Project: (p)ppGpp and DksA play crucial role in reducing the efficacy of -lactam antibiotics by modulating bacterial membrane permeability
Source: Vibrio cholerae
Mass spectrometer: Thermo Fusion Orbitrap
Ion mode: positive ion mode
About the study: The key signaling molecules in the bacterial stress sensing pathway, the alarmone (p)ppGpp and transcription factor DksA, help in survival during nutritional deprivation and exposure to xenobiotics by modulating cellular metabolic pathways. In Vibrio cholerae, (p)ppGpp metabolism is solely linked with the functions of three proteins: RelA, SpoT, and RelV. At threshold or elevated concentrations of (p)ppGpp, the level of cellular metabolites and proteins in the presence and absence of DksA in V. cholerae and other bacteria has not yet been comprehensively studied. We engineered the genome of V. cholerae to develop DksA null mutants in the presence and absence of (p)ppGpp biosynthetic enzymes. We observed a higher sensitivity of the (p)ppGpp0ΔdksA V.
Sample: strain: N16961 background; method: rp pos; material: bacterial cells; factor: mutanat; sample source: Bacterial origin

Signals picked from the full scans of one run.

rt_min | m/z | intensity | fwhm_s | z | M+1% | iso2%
4.71 | 161.096 | 5.2e3 | 21 | - | - | -
4.74 | 670.254 | 3.7e4 | 5 | - | - | -
4.74 | 307.191 | 6.3e3 | 115 | - | - | -
4.74 | 141.066 | 5.8e3 | 73 | - | - | -
4.74 | 164.978 | 4.7e3 | 21 | - | - | -
4.74 | 158.126 | 4.1e3 | 9 | - | - | -
4.77 | 162.991 | 3.7e4 | 85 | - | - | -
4.77 | 332.182 | 3.3e4 | 7 | - | - | -
4.77 | 390.187 | 1.2e4 | 9 | - | - | -
4.77 | 469.099 | 5.4e3 | 27 | - | - | -
4.80 | 537.099 | 3.2e4 | 12 | - | - | -
4.80 | 504.267 | 1.9e4 | 5 | - | - | -
4.80 | 316.187 | 1.8e4 | 11 | - | - | -
4.80 | 141.091 | 1.6e4 | 25 | - | - | -
4.80 | 362.138 | 1.2e4 | 7 | - | - | -
4.80 | 311.160 | 1.2e4 | 9 | - | - | -
4.80 | 537.601 | 9.5e3 | 35 | - | - | -
4.80 | 548.090 | 8.8e3 | 14 | - | - | -
4.80 | 181.002 | 5.6e3 | 14 | - | - | -
4.83 | 271.033 | 2.4e4 | 20 | - | - | -
4.83 | 400.146 | 1.3e4 | 11 | - | - | -
4.83 | 563.555 | 1.2e4 | 18 | - | - | -
4.83 | 115.039 | 7.8e3 | 18 | - | - | -
4.83 | 187.097 | 6.9e3 | 21 | - | - | -
4.83 | 149.096 | 5.6e3 | 27 | - | - | -
4.86 | 187.071 | 2.4e4 | 20 | - | - | -
4.86 | 404.127 | 1.3e4 | 62 | - | - | -
4.86 | 129.055 | 7.7e3 | 35 | - | - | -
4.86 | 313.214 | 6.6e3 | 51 | - | - | -
4.86 | 137.059 | 6.0e3 | 71 | - | - | -
4.86 | 281.051 | 5.3e3 | 30 | - | - | -
4.86 | 317.029 | 4.9e3 | 11 | - | - | -
4.86 | 167.056 | 4.5e3 | 14 | - | - | -
4.89 | 304.187 | 3.0e4 | 9 | - | - | -
4.89 | 159.102 | 8.4e3 | 440 | - | - | -
4.89 | 163.018 | 6.1e3 | 117 | - | - | -
4.89 | 103.978 | 5.4e3 | 23 | - | - | -
4.89 | 332.280 | 5.1e3 | 44 | - | - | -
4.89 | 280.097 | 4.0e3 | 16 | - | - | -
4.92 | 274.176 | 4.1e4 | 11 | - | - | -
4.92 | 217.105 | 2.9e4 | 7 | - | - | -
4.92 | 334.197 | 2.1e4 | 9 | - | - | -
4.92 | 195.123 | 1.8e4 | 12 | - | - | -
4.92 | 333.300 | 1.1e4 | 341 | - | - | -
4.92 | 286.176 | 1.1e4 | 7 | - | - | -
4.92 | 81.053 | 5.3e3 | 32 | - | - | -
4.92 | 116.017 | 5.0e3 | 16 | - | - | -
4.92 | 203.107 | 4.8e3 | 11 | - | - | -
4.92 | 267.232 | 4.2e3 | 27 | - | - | -
4.94 | 477.219 | 1.3e4 | 7 | - | - | -
4.94 | 123.044 | 9.4e3 | 37 | - | - | -
4.97 | 205.122 | 7.6e3 | 147 | - | - | -
4.97 | 273.108 | 6.7e3 | 7 | - | - | -
4.97 | 229.180 | 5.0e3 | 21 | - | - | -
4.97 | 141.055 | 4.9e3 | 20 | - | - | -
5.00 | 247.129 | 3.7e4 | 7 | - | - | -
5.00 | 141.091 | 1.6e4 | 11 | - | - | -
5.00 | 183.101 | 9.9e3 | 21 | - | - | -
5.00 | 295.090 | 8.6e3 | 14 | - | - | -
5.00 | 173.029 | 8.1e3 | 167 | - | - | -
5.00 | 255.196 | 5.9e3 | 9 | - | - | -
5.00 | 255.268 | 5.2e3 | 39 | - | - | -
5.00 | 165.139 | 5.0e3 | 34 | - | - | -
5.00 | 227.164 | 3.7e3 | 11 | - | - | -
5.03 | 456.046 | 3.4e4 | 9 | - | - | -
5.03 | 165.091 | 1.9e4 | 9 | - | - | -
5.03 | 441.729 | 1.3e4 | 5 | - | - | -
5.03 | 203.016 | 9.2e3 | 162 | - | - | -
5.03 | 172.977 | 5.6e3 | 14 | - | - | -
5.03 | 196.003 | 5.2e3 | 43 | - | - | -
5.06 | 749.812 | 4.0e4 | 5 | 2 | 73 | -
5.06 | 300.192 | 3.3e4 | 12 | - | - | -
5.06 | 333.185 | 2.5e4 | 146 | - | - | -
5.06 | 185.042 | 6.3e3 | 25 | - | - | -
5.06 | 243.196 | 4.6e3 | 30 | - | - | -
5.06 | 215.201 | 4.3e3 | 16 | - | - | -
5.06 | 181.084 | 3.9e3 | 11 | - | - | -
5.09 | 327.107 | 3.9e4 | 7 | - | - | -
5.09 | 392.288 | 5.9e3 | 9 | - | - | -
5.09 | 619.660 | 5.6e3 | 12 | - | - | -
5.09 | 201.112 | 4.6e3 | 14 | - | - | -
5.12 | 316.187 | 2.6e4 | 5 | - | - | -
5.12 | 581.759 | 2.3e4 | 9 | - | - | -
5.12 | 175.985 | 3.6e3 | 16 | - | - | -
5.15 | 401.737 | 4.3e4 | 5 | - | - | -
5.15 | 248.967 | 6.4e3 | 133 | - | - | -
5.15 | 154.956 | 5.8e3 | 34 | - | - | -
5.15 | 237.185 | 5.1e3 | 12 | - | - | -
5.15 | 218.220 | 4.7e3 | 9 | - | - | -
5.15 | 158.126 | 4.2e3 | 23 | - | - | -
5.18 | 315.155 | 7.6e3 | 14 | - | - | -
5.18 | 125.133 | 6.3e3 | 41 | - | - | -
5.18 | 223.097 | 4.0e3 | 7 | - | - | -
5.21 | 288.156 | 1.8e4 | 5 | - | - | -
5.21 | 149.096 | 6.1e3 | 37 | - | - | -
5.21 | 139.050 | 5.3e3 | 62 | - | - | -
5.21 | 203.128 | 5.3e3 | 89 | - | - | -
5.21 | 137.030 | 5.1e3 | 9 | - | - | -
5.24 | 258.170 | 2.7e4 | 7 | - | - | -
5.24 | 433.229 | 2.6e4 | 12 | - | - | -
5.24 | 183.102 | 1.1e4 | 20 | - | - | -
5.24 | 131.070 | 5.6e3 | 124 | - | - | -
5.24 | 224.067 | 4.7e3 | 16 | - | - | -
5.27 | 487.288 | 3.4e4 | 7 | - | - | -
5.27 | 384.598 | 3.2e4 | 5 | - | - | -
5.27 | 774.208 | 1.8e4 | 5 | - | - | -
5.27 | 768.189 | 1.7e4 | 5 | - | - | -
5.27 | 387.607 | 1.5e4 | 5 | - | - | -
5.27 | 784.162 | 1.4e4 | 7 | - | - | -
5.27 | 247.640 | 1.1e4 | 7 | - | - | -
5.30 | 139.075 | 2.4e4 | 16 | - | - | -
5.30 | 377.604 | 2.2e4 | 7 | - | - | -
5.30 | 345.043 | 8.8e3 | 20 | - | - | -
5.30 | 199.094 | 5.9e3 | 25 | - | - | -
5.30 | 520.139 | 5.5e3 | 21 | - | - | -
5.30 | 251.201 | 5.4e3 | 12 | - | - | -
5.30 | 173.154 | 4.2e3 | 16 | - | - | -
5.33 | 922.389 | 4.4e4 | 5 | - | - | -
5.33 | 360.213 | 2.8e4 | 7 | - | - | -
5.33 | 165.091 | 1.8e4 | 20 | - | - | -
5.33 | 181.987 | 1.7e4 | 225 | - | - | -
5.33 | 169.047 | 1.0e4 | 12 | - | - | -
5.33 | 181.071 | 7.5e3 | 268 | - | - | -
5.33 | 161.096 | 5.6e3 | 98 | - | - | -
5.36 | 370.136 | 4.0e4 | 7 | - | - | -
5.36 | 162.991 | 3.8e4 | 14 | - | - | -
5.36 | 457.679 | 2.5e4 | 7 | - | - | -
5.36 | 153.052 | 1.1e4 | 50 | - | - | -
5.36 | 421.322 | 8.6e3 | 309 | - | - | -
5.36 | 284.929 | 4.6e3 | 21 | - | - | -
5.39 | 146.081 | 6.9e3 | 213 | - | - | -
5.39 | 207.159 | 5.4e3 | 21 | - | - | -
5.39 | 165.164 | 4.3e3 | 7 | - | - | -
5.42 | 389.240 | 1.2e4 | 7 | - | - | -
5.42 | 398.131 | 6.0e3 | 13 | - | - | -
5.42 | 181.002 | 4.6e3 | 13 | - | - | -
5.45 | 358.197 | 2.7e4 | 7 | - | - | -
5.45 | 348.159 | 9.7e3 | 64 | - | - | -
5.45 | 181.084 | 6.5e3 | 14 | - | - | -
5.45 | 158.081 | 5.9e3 | 41 | - | - | -
5.45 | 227.237 | 5.4e3 | 96 | - | - | -
5.45 | 116.017 | 4.4e3 | 36 | - | - | -
5.48 | 165.091 | 1.9e4 | 25 | - | - | -
5.48 | 159.065 | 1.2e4 | 14 | - | - | -
5.48 | 193.029 | 7.3e3 | 115 | - | - | -
5.48 | 211.206 | 6.6e3 | 124 | - | - | -
5.48 | 340.088 | 5.9e3 | 14 | - | - | -
5.48 | 134.959 | 5.4e3 | 11 | - | - | -
5.48 | 143.082 | 5.1e3 | 32 | - | - | -
5.48 | 235.190 | 4.4e3 | 18 | - | - | -
5.48 | 164.979 | 4.3e3 | 16 | - | - | -
5.51 | 479.143 | 7.0e3 | 50 | - | - | -
5.51 | 384.772 | 5.2e3 | 11 | - | - | -
5.54 | 261.131 | 4.0e4 | 9 | - | - | -
5.54 | 239.149 | 3.2e4 | 9 | - | - | -
5.54 | 376.596 | 1.6e4 | 7 | - | - | -
5.54 | 375.608 | 1.6e4 | 9 | - | - | -
5.54 | 389.203 | 1.5e4 | 11 | - | - | -
5.54 | 147.014 | 1.0e4 | 255 | - | - | -
5.54 | 238.079 | 7.1e3 | 259 | - | - | -
5.57 | 162.991 | 3.8e4 | 14 | - | - | -
5.57 | 237.185 | 4.7e3 | 18 | - | - | -
5.57 | 197.117 | 4.3e3 | 34 | - | - | -
5.60 | 525.260 | 4.2e4 | 7 | - | - | -
5.60 | 922.890 | 2.8e4 | 7 | - | - | -
5.60 | 318.166 | 2.4e4 | 11 | - | - | -
5.60 | 330.202 | 2.0e4 | 7 | - | - | -
5.60 | 348.177 | 1.6e4 | 9 | - | - | -
5.60 | 81.053 | 5.6e3 | 48 | - | - | -
5.60 | 165.139 | 5.3e3 | 21 | - | - | -
5.63 | 820.849 | 4.4e4 | 9 | 2 | 88 | -
5.63 | 474.293 | 1.3e4 | 9 | - | - | -
5.63 | 277.265 | 9.2e3 | 325 | - | - | -
5.63 | 222.149 | 7.7e3 | 7 | - | - | -
5.63 | 168.008 | 5.9e3 | 108 | - | - | -
5.63 | 175.112 | 4.7e3 | 18 | - | - | -
5.63 | 252.189 | 4.6e3 | 14 | - | - | -
5.66 | 281.113 | 2.4e4 | 7 | - | - | -
5.66 | 231.043 | 1.6e4 | 9 | - | - | -
5.66 | 241.205 | 7.7e3 | 110 | - | - | -
5.66 | 150.006 | 6.5e3 | 112 | - | - | -
5.66 | 225.149 | 4.6e3 | 20 | - | - | -
5.69 | 148.976 | 2.6e4 | 18 | - | - | -
5.69 | 332.182 | 2.3e4 | 9 | - | - | -
5.69 | 196.004 | 2.0e4 | 14 | - | - | -
5.69 | 132.066 | 9.6e3 | 339 | - | - | -
5.69 | 183.101 | 9.6e3 | 28 | - | - | -
5.69 | 217.107 | 9.2e3 | 62 | - | - | -
5.69 | 416.251 | 6.8e3 | 14 | - | - | -
5.69 | 129.055 | 6.8e3 | 23 | - | - | -
5.69 | 255.268 | 5.4e3 | 23 | - | - | -
5.69 | 226.159 | 4.3e3 | 35 | - | - | -
5.69 | 241.954 | 4.1e3 | 16 | - | - | -
5.72 | 792.080 | 2.1e4 | 9 | - | - | -
5.72 | 397.046 | 1.6e4 | 11 | - | - | -
5.72 | 173.117 | 1.4e4 | 364 | - | - | -
5.72 | 922.723 | 9.5e3 | 5 | - | - | -
5.72 | 256.093 | 8.3e3 | 11 | - | - | -
5.72 | 149.081 | 8.0e3 | 27 | - | - | -
5.72 | 173.080 | 5.7e3 | 46 | - | - | -
5.72 | 137.030 | 4.6e3 | 9 | - | - | -
5.75 | 171.063 | 1.7e4 | 23 | - | - | -
5.75 | 203.107 | 5.1e3 | 20 | - | - | -
5.77 | 198.985 | 2.9e4 | 186 | - | - | -
5.77 | 255.196 | 5.5e3 | 71 | - | - | -
5.77 | 285.279 | 5.1e3 | 16 | - | - | -
5.77 | 199.094 | 4.8e3 | 12 | - | - | -
5.77 | 139.139 | 4.7e3 | 41 | - | - | -
5.80 | 417.235 | 3.6e4 | 9 | - | - | -
5.80 | 185.081 | 2.5e4 | 12 | - | - | -
5.80 | 343.198 | 8.7e3 | 11 | - | - | -
5.80 | 359.211 | 7.1e3 | 21 | - | - | -
5.80 | 164.979 | 5.0e3 | 20 | - | - | -
5.80 | 152.969 | 4.5e3 | 20 | - | - | -
5.80 | 181.084 | 4.3e3 | 41 | - | - | -
5.83 | 556.322 | 4.1e4 | 7 | 2 | 46 | -
5.83 | 121.008 | 3.2e4 | 339 | - | - | -
5.83 | 434.780 | 6.0e3 | 7 | - | - | -
5.83 | 211.133 | 5.7e3 | 50 | - | - | -
5.83 | 173.079 | 5.6e3 | 37 | - | - | -
5.83 | 159.138 | 5.5e3 | 106 | - | - | -
5.83 | 431.086 | 5.0e3 | 16 | - | - | -
5.83 | 137.077 | 4.3e3 | 16 | - | - | -
5.83 | 122.068 | 3.9e3 | 14 | - | - | -
5.86 | 343.708 | 3.0e4 | 7 | 2 | 39 | -
5.86 | 113.060 | 1.8e4 | 266 | - | - | -
5.86 | 229.068 | 6.2e3 | 9 | - | - | -
5.86 | 160.097 | 5.7e3 | 62 | - | - | -
5.89 | 474.256 | 1.9e4 | 9 | - | - | -
5.89 | 130.159 | 1.1e4 | 99 | - | - | -
5.89 | 286.176 | 1.1e4 | 11 | - | - | -
5.89 | 358.197 | 8.9e3 | 11 | - | - | -
5.89 | 234.946 | 6.1e3 | 25 | - | - | -
5.89 | 129.054 | 4.7e3 | 16 | - | - | -
5.92 | 394.197 | 3.4e4 | 7 | - | - | -
5.92 | 165.091 | 1.5e4 | 12 | - | - | -
5.92 | 469.099 | 6.5e3 | 55 | - | - | -
5.92 | 158.081 | 4.5e3 | 9 | - | - | -
5.92 | 250.103 | 4.4e3 | 28 | - | - | -
5.92 | 281.051 | 4.4e3 | 14 | - | - | -
5.95 | 115.038 | 5.7e3 | 9 | - | - | -
5.95 | 392.288 | 4.7e3 | 14 | - | - | -
5.98 | 171.102 | 9.6e3 | 128 | - | - | -
5.98 | 280.994 | 8.1e3 | 174 | - | - | -
5.98 | 208.066 | 6.6e3 | 14 | - | - | -
5.98 | 165.139 | 5.9e3 | 9 | - | - | -
5.98 | 134.959 | 5.3e3 | 37 | - | - | -
6.01 | 370.136 | 2.4e4 | 9 | - | - | -
6.01 | 195.174 | 2.0e4 | 482 | - | - | -
6.01 | 138.055 | 1.6e4 | 37 | - | - | -
6.01 | 298.082 | 7.8e3 | 108 | - | - | -
6.01 | 164.980 | 6.3e3 | 11 | - | - | -
6.01 | 171.174 | 4.9e3 | 12 | - | - | -
6.01 | 141.055 | 4.8e3 | 35 | - | - | -
6.04 | 148.976 | 2.5e4 | 12 | - | - | -
6.04 | 330.202 | 1.4e4 | 7 | - | - | -
6.04 | 217.107 | 7.9e3 | 41 | - | - | -
6.04 | 212.053 | 5.6e3 | 27 | - | - | -
6.04 | 216.129 | 4.7e3 | 14 | - | - | -
6.04 | 305.252 | 4.6e3 | 18 | - | - | -
6.04 | 280.097 | 4.6e3 | 39 | - | - | -
6.04 | 137.030 | 4.2e3 | 7 | - | - | -
6.07 | 139.018 | 2.1e4 | 280 | - | - | -
6.07 | 374.229 | 8.6e3 | 9 | - | - | -
6.10 | 305.157 | 3.9e4 | 7 | - | - | -
6.10 | 283.175 | 3.3e4 | 7 | - | - | -
6.10 | 181.002 | 7.4e3 | 119 | - | - | -
6.10 | 265.253 | 6.2e3 | 186 | - | - | -
6.10 | 243.232 | 5.9e3 | 85 | - | - | -
6.10 | 237.185 | 5.7e3 | 64 | - | - | -
6.10 | 151.975 | 5.5e3 | 87 | - | - | -
6.10 | 95.061 | 4.3e3 | 21 | - | - | -
6.13 | 162.991 | 4.3e4 | 23 | - | - | -
6.13 | 167.013 | 3.5e4 | 231 | - | - | -
6.13 | 261.145 | 1.5e4 | 9 | - | - | -
6.13 | 431.250 | 1.1e4 | 14 | - | - | -
6.13 | 151.075 | 7.3e3 | 110 | - | - | -
6.13 | 243.134 | 7.2e3 | 7 | - | - | -
6.13 | 313.214 | 7.2e3 | 99 | - | - | -
6.13 | 285.279 | 5.6e3 | 18 | - | - | -
6.13 | 326.208 | 4.9e3 | 7 | - | - | -
6.13 | 250.201 | 4.6e3 | 21 | - | - | -
6.13 | 284.929 | 4.4e3 | 44 | - | - | -
6.13 | 225.147 | 3.4e3 | 20 | - | - | -
6.16 | 165.091 | 1.5e4 | 21 | - | - | -
6.16 | 223.206 | 1.4e4 | 479 | - | - | -
6.16 | 455.407 | 9.1e3 | 188 | - | - | -
6.16 | 225.185 | 6.7e3 | 241 | - | - | -
6.16 | 430.089 | 4.9e3 | 14 | - | - | -
6.16 | 251.201 | 4.8e3 | 28 | - | - | -
6.16 | 145.086 | 4.8e3 | 27 | - | - | -
6.16 | 177.992 | 4.6e3 | 37 | - | - | -
6.16 | 141.066 | 4.2e3 | 11 | - | - | -
6.16 | 213.001 | 3.6e3 | 11 | - | - | -
6.19 | 388.836 | 1.5e4 | 14 | - | - | -
6.19 | 118.050 | 7.7e3 | 232 | - | - | -
6.19 | 167.068 | 5.4e3 | 28 | - | - | -
6.19 | 218.183 | 4.9e3 | 55 | - | - | -
6.19 | 82.945 | 4.3e3 | 11 | - | - | -
6.22 | 359.229 | 2.3e4 | 5 | - | - | -
6.22 | 91.039 | 1.1e4 | 243 | - | - | -
6.22 | 247.227 | 8.0e3 | 268 | - | - | -
6.22 | 112.076 | 6.4e3 | 96 | - | - | -
6.22 | 115.038 | 4.8e3 | 14 | - | - | -
6.25 | 215.089 | 1.2e4 | 9 | - | - | -
6.25 | 223.096 | 4.8e3 | 9 | - | - | -
6.28 | 373.038 | 2.5e4 | 9 | - | - | -
6.28 | 366.202 | 2.1e4 | 7 | - | - | -
6.28 | 183.102 | 1.1e4 | 67 | - | - | -
6.28 | 129.055 | 7.7e3 | 25 | - | - | -
6.28 | 389.170 | 6.0e3 | 23 | - | - | -
6.28 | 334.176 | 5.4e3 | 14 | - | - | -
6.28 | 171.065 | 4.8e3 | 21 | - | - | -
6.28 | 191.143 | 4.2e3 | 25 | - | - | -
6.31 | 417.234 | 2.0e4 | 9 | - | - | -
6.31 | 448.576 | 1.7e4 | 27 | 3 | 71 | -
6.31 | 242.220 | 5.7e3 | 44 | - | - | -
6.31 | 234.946 | 5.2e3 | 48 | - | - | -
6.31 | 70.981 | 5.2e3 | 25 | - | - | -
6.31 | 81.017 | 4.9e3 | 28 | - | - | -
6.31 | 206.067 | 4.8e3 | 20 | - | - | -
6.31 | 278.184 | 4.7e3 | 27 | - | - | -
6.31 | 175.110 | 3.9e3 | 7 | - | - | -
6.34 | 115.075 | 3.3e4 | 488 | - | - | -
6.34 | 137.059 | 7.7e3 | 39 | - | - | -
6.34 | 165.139 | 5.5e3 | 25 | - | - | -
6.34 | 116.017 | 5.0e3 | 20 | - | - | -
6.34 | 172.141 | 4.6e3 | 12 | - | - | -
6.37 | 143.107 | 3.8e4 | 525 | - | - | -
6.37 | 429.234 | 2.9e4 | 11 | - | - | -
6.37 | 271.171 | 9.9e3 | 7 | - | - | -
6.37 | 156.146 | 8.1e3 | 199 | - | - | -
6.37 | 163.148 | 6.2e3 | 176 | - | - | -
6.37 | 173.080 | 4.9e3 | 30 | - | - | -
6.37 | 255.268 | 4.8e3 | 28 | - | - | -
6.37 | 223.096 | 4.5e3 | 11 | - | - | -
6.37 | 179.106 | 4.1e3 | 23 | - | - | -
6.40 | 417.549 | 2.7e4 | 7 | - | - | -
6.40 | 235.191 | 5.2e3 | 18 | - | - | -
6.40 | 152.017 | 4.6e3 | 53 | - | - | -
6.43 | 177.127 | 3.4e3 | 14 | - | - | -
6.45 | 450.217 | 2.7e4 | 7 | - | - | -
6.45 | 195.088 | 2.2e4 | 537 | - | - | -
6.45 | 410.192 | 8.6e3 | 7 | - | - | -
6.45 | 171.174 | 7.1e3 | 53 | - | - | -
6.45 | 243.196 | 5.4e3 | 121 | - | - | -
6.48 | 316.223 | 2.5e4 | 9 | - | - | -
6.48 | 340.703 | 7.4e3 | 7 | - | - | -
6.48 | 76.039 | 6.4e3 | 85 | - | - | -
6.48 | 104.071 | 5.3e3 | 59 | - | - | -
6.48 | 102.009 | 4.8e3 | 18 | - | - | -
6.48 | 159.113 | 4.4e3 | 16 | - | - | -
6.48 | 100.084 | 4.4e3 | 25 | - | - | -
6.48 | 219.211 | 4.3e3 | 18 | - | - | -
6.51 | 265.155 | 2.6e4 | 5 | - | - | -
6.51 | 514.221 | 1.6e4 | 9 | - | - | -
6.51 | 169.086 | 1.4e4 | 34 | - | - | -
6.51 | 273.094 | 1.3e4 | 7 | - | - | -
6.51 | 191.068 | 6.2e3 | 18 | - | - | -
6.51 | 136.076 | 6.1e3 | 34 | - | - | -
6.51 | 141.066 | 5.8e3 | 60 | - | - | -
6.51 | 235.246 | 5.5e3 | 27 | - | - | -
6.51 | 153.007 | 5.0e3 | 27 | - | - | -
6.51 | 543.793 | 4.3e3 | 7 | - | - | -
6.51 | 143.082 | 4.0e3 | 16 | - | - | -
6.54 | 181.029 | 2.1e4 | 211 | - | - | -
6.54 | 333.203 | 1.4e4 | 7 | - | - | -
6.54 | 521.136 | 4.5e3 | 16 | - | - | -
6.54 | 203.107 | 3.8e3 | 25 | - | - | -
6.57 | 349.183 | 4.2e4 | 9 | - | - | -
6.57 | 141.091 | 1.6e4 | 130 | - | - | -
6.57 | 343.149 | 1.3e4 | 7 | - | - | -
6.57 | 237.182 | 7.4e3 | 130 | - | - | -
6.57 | 169.047 | 6.2e3 | 11 | - | - | -
6.57 | 153.053 | 5.5e3 | 18 | - | - | -
6.57 | 137.060 | 4.7e3 | 20 | - | - | -
6.57 | 251.201 | 4.4e3 | 18 | - | - | -
6.57 | 172.977 | 3.7e3 | 23 | - | - | -
6.60 | 360.213 | 4.0e4 | 7 | - | - | -
6.60 | 477.146 | 2.9e4 | 291 | - | - | -
6.60 | 345.213 | 2.4e4 | 7 | - | - | -
6.60 | 86.060 | 8.7e3 | 319 | - | - | -
6.60 | 207.159 | 5.8e3 | 101 | - | - | -
6.63 | 490.756 | 2.0e4 | 7 | - | - | -
6.63 | 135.023 | 8.9e3 | 268 | - | - | -
6.63 | 284.929 | 5.2e3 | 21 | - | - | -
6.66 | 177.164 | 1.2e4 | 280 | - | - | -
6.66 | 263.139 | 5.2e3 | 25 | - | - | -
6.66 | 336.192 | 4.6e3 | 9 | - | - | -
6.66 | 133.961 | 3.7e3 | 11 | - | - | -
6.69 | 215.164 | 1.7e4 | 364 | - | - | -
6.69 | 387.260 | 1.4e4 | 11 | - | - | -
6.69 | 394.347 | 6.7e3 | 202 | - | - | -
6.69 | 110.105 | 5.6e3 | 16 | - | - | -
6.69 | 227.237 | 5.2e3 | 21 | - | - | -
6.72 | 414.897 | 3.5e4 | 5 | 3 | 55 | -
6.72 | 593.158 | 1.0e4 | 250 | - | - | -
6.72 | 241.205 | 8.5e3 | 53 | - | - | -
6.72 | 520.139 | 5.7e3 | 82 | - | - | -
6.72 | 285.279 | 5.3e3 | 32 | - | - | -
